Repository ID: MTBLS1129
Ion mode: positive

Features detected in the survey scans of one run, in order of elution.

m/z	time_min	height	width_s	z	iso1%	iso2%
171.103	7.00	8.8e3	3	2	19	-
828.549	7.00	6.7e3	2	1	43	-
588.254	7.00	6.6e3	4	-	-	-
778.534	7.00	6.3e3	2	-	-	-
441.186	7.00	5.8e3	3	-	-	-
489.360	7.00	5.8e3	36	-	-	-
867.540	7.00	5.3e3	2	-	-	-
752.519	7.00	5.2e3	4	-	-	-
329.158	7.00	4.1e3	3	-	-	-
411.762	7.00	2.8e4	2	2	39	-
628.381	7.00	1.9e4	4	1	29	-
784.575	7.00	9.4e3	4	-	-	-
583.267	7.00	7.3e3	3	1	25	-
279.612	7.00	6.0e3	3	-	-	-
302.614	7.00	5.3e3	4	-	-	-
403.770	7.00	5.0e3	3	-	-	-
403.231	7.00	4.9e3	2	-	-	-
516.344	7.00	4.4e3	4	-	-	-
822.519	7.00	4.1e3	2	-	-	-
151.033	7.01	6.1e3	1	-	-	-
550.388	7.02	2.9e4	3	1	22	-
566.275	7.02	2.1e4	3	1	29	7
518.256	7.02	1.7e4	5	-	-	-
512.282	7.02	9.2e3	4	2	70	-
579.267	7.02	4.2e3	4	-	-	-
421.270	7.02	2.8e4	5	1	21	-
269.640	7.02	2.7e4	4	2	29	-
760.930	7.02	1.7e4	3	2	78	-
520.775	7.02	1.2e4	4	-	-	-
486.777	7.02	1.2e4	4	-	-	-
290.140	7.02	1.1e4	5	-	-	-
940.532	7.02	1.1e4	4	1	47	-
487.914	7.02	1.0e4	3	-	-	-
958.542	7.02	1.0e4	3	1	44	-
529.254	7.02	7.6e3	4	-	-	-
503.294	7.02	6.4e3	4	2	38	-
752.938	7.02	6.2e3	3	2	89	-
501.527	7.02	5.7e3	2	-	-	-
769.916	7.02	5.2e3	3	2	85	-
367.180	7.02	4.8e3	5	2	41	-
268.626	7.02	4.2e3	4	-	-	-
482.946	7.03	2.4e4	3	-	-	-
485.152	7.03	1.9e4	3	-	-	-
261.650	7.03	1.8e4	4	2	27	-
500.245	7.03	1.5e4	5	-	-	-
464.703	7.03	9.5e3	3	-	-	-
459.220	7.03	7.8e3	2	1	20	-
271.980	7.03	7.8e3	2	-	-	-
341.639	7.03	5.8e3	2	-	-	-
262.637	7.03	5.6e3	4	-	-	-
270.622	7.03	5.4e3	5	1	29	-
273.163	7.03	2.1e4	4	2	57	-
424.773	7.03	5.4e3	4	-	-	-
432.788	7.03	4.6e3	3	-	-	-
271.984	7.04	6.1e3	3	-	-	-
781.949	7.05	9.7e3	3	2	78	-
500.801	7.05	7.4e3	3	-	-	-
773.963	7.05	4.3e3	3	2	94	-
514.333	7.05	3.0e4	3	2	64	-
531.308	7.05	1.8e4	3	2	53	-
532.807	7.05	4.9e3	3	1	56	-
527.601	7.05	4.8e3	2	-	-	-
184.073	7.06	1.9e4	4	-	-	-
533.307	7.06	7.4e3	3	2	37	-
491.794	7.06	6.8e3	4	2	55	-
274.171	7.06	6.4e3	2	-	-	-
282.673	7.06	2.2e4	4	2	32	-
294.188	7.06	1.4e4	4	2	43	-
805.027	7.06	1.2e4	3	2	92	-
541.296	7.06	9.9e3	4	2	52	-
291.645	7.06	6.8e3	4	-	-	-
303.191	7.06	6.4e3	5	2	47	-
794.991	7.06	5.8e3	3	2	96	-
442.388	7.06	4.1e3	3	-	-	-
552.330	7.07	1.3e4	3	2	43	-
535.861	7.07	1.2e4	3	2	34	-
535.360	7.07	1.1e4	2	1	40	-
311.163	7.07	8.4e3	4	2	35	-
554.333	7.07	7.3e3	3	2	64	-
839.522	7.07	4.6e3	3	2	91	-
312.158	7.07	4.3e3	4	-	-	-
290.663	7.07	2.8e4	4	2	26	-
546.776	7.07	2.5e4	3	-	-	-
530.375	7.07	1.4e4	3	-	-	-
592.347	7.07	8.3e3	4	1	44	19
626.303	7.07	7.8e3	4	-	-	-
808.028	7.07	6.5e3	3	1	64	-
630.305	7.07	4.1e3	4	-	-	-
646.277	7.08	1.8e4	5	1	43	18
600.401	7.08	1.3e4	3	1	28	-
323.638	7.08	1.2e4	4	2	30	-
625.312	7.08	1.1e4	3	-	-	-
332.625	7.08	5.1e3	3	-	-	-
546.894	7.08	5.0e3	2	-	-	-
631.327	7.08	2.3e4	3	1	24	-
614.337	7.08	6.0e3	3	1	33	-
315.649	7.08	4.8e3	4	2	45	-
622.382	7.08	4.7e3	3	-	-	-
622.390	7.09	4.4e3	3	-	-	-
355.283	7.09	5.0e3	3	-	-	-
468.395	7.10	4.3e3	3	-	-	-
142.977	7.10	9.6e3	8	-	-	-
167.011	7.10	4.4e3	8	-	-	-
429.319	7.10	4.2e3	4	-	-	-
450.293	7.10	4.1e3	5	-	-	-
84.959	7.11	9.4e3	8	-	-	-
214.917	7.11	6.7e3	7	-	-	-
546.473	7.11	8.6e3	4	-	-	-
724.532	7.11	5.4e3	3	-	-	-
274.151	7.11	5.1e3	2	-	-	-
496.338	7.11	4.1e3	5	-	-	-
399.772	7.12	4.2e3	6	-	-	-
490.329	7.13	2.1e4	3	1	25	-
508.571	7.13	1.7e4	3	-	-	-
503.243	7.13	1.1e4	3	-	-	-
110.008	7.13	7.0e3	8	-	-	-
234.040	7.13	5.1e3	7	-	-	-
297.240	7.13	4.9e3	4	-	-	-
367.320	7.13	2.0e4	4	1	24	-
475.280	7.13	1.1e4	7	-	-	-
445.793	7.13	4.4e3	3	2	47	-
367.196	7.14	9.0e3	3	-	-	-
437.778	7.14	6.0e3	3	-	-	-
221.120	7.14	2.8e4	3	2	28	-
487.235	7.14	1.3e4	3	-	-	-
344.260	7.14	7.2e3	5	1	20	-
441.237	7.14	6.7e3	4	1	27	-
385.750	7.14	4.7e3	3	-	-	-
438.295	7.14	4.6e3	7	-	-	-
293.180	7.14	4.5e3	3	-	-	-
495.806	7.14	4.3e3	3	-	-	-
588.342	7.14	4.2e3	6	-	-	-
176.121	7.14	4.1e3	5	-	-	-
550.624	7.15	2.5e4	3	1	5	-
351.250	7.15	1.7e4	4	1	17	-
348.243	7.15	1.3e4	3	2	38	-
458.801	7.15	9.4e3	3	2	49	-
533.383	7.15	9.2e3	3	-	-	-
397.243	7.15	7.2e3	3	1	43	36
255.232	7.15	5.9e3	4	-	-	-
334.204	7.15	4.9e3	3	-	-	-
219.210	7.15	1.7e4	3	1	16	-
634.337	7.15	8.0e3	4	1	37	-
430.210	7.15	6.7e3	4	1	21	-
193.117	7.15	5.4e3	3	2	21	-
234.037	7.15	5.3e3	2	-	-	-
204.625	7.15	5.0e3	4	2	33	-
428.335	7.16	4.2e3	11	-	-	-
450.312	7.16	5.5e3	2	2	35	-
488.358	7.17	2.0e4	5	-	-	-
185.113	7.17	5.8e3	6	-	-	-
577.518	7.17	4.8e3	10	-	-	-
494.317	7.17	4.1e3	7	-	-	-
125.083	7.18	8.2e3	10	-	-	-
225.911	7.18	6.8e3	9	-	-	-
706.523	7.18	4.9e3	3	1	42	-
217.104	7.18	5.9e3	8	-	-	-
371.265	7.19	9.3e3	8	-	-	-
341.178	7.20	2.4e4	3	1	19	-
416.770	7.20	5.0e3	3	-	-	-
325.198	7.20	4.9e3	2	-	-	-
804.549	7.20	2.6e4	7	1	40	-
778.534	7.20	9.8e3	7	-	-	-
809.583	7.20	8.6e3	7	-	-	-
359.150	7.20	8.3e3	3	1	21	-
833.581	7.20	7.6e3	4	-	-	-
867.540	7.20	6.1e3	7	1	44	-
780.549	7.21	1.5e4	7	1	34	-
197.172	7.21	1.5e4	44	-	-	-
285.221	7.21	1.1e4	3	1	20	-
828.546	7.21	9.5e3	7	-	-	-
752.520	7.21	7.3e3	14	1	38	-
567.273	7.21	6.7e3	6	-	-	-
867.534	7.21	4.8e3	2	1	56	-
768.577	7.21	4.4e3	5	1	37	-
267.210	7.21	4.1e3	3	-	-	-
502.260	7.21	9.0e3	5	1	23	-
388.392	7.21	8.9e3	3	1	28	-
534.305	7.21	8.3e3	3	-	-	-
484.250	7.22	1.5e4	5	-	-	-
300.289	7.22	5.7e3	3	-	-	-
513.264	7.22	4.6e3	3	2	67	-
504.777	7.22	4.2e3	4	-	-	-
263.237	7.22	3.3e4	4	1	17	-
488.538	7.22	3.2e4	3	-	-	-
969.599	7.22	3.1e4	3	1	50	19
522.248	7.22	2.8e4	4	1	26	41
468.000	7.22	2.5e4	2	-	-	-
477.314	7.22	1.6e4	3	2	43	-
469.116	7.22	1.6e4	2	-	-	-
253.652	7.22	1.3e4	5	-	-	-
450.331	7.22	1.0e4	3	1	22	-
953.621	7.22	9.6e3	3	1	54	-
265.166	7.22	8.9e3	5	2	52	-
471.921	7.22	8.9e3	2	-	-	-
446.270	7.22	8.5e3	4	-	-	-
975.609	7.22	7.4e3	3	1	44	-
244.651	7.22	7.1e3	2	-	-	-
737.434	7.22	6.3e3	3	2	48	-
486.814	7.22	5.9e3	4	-	-	-
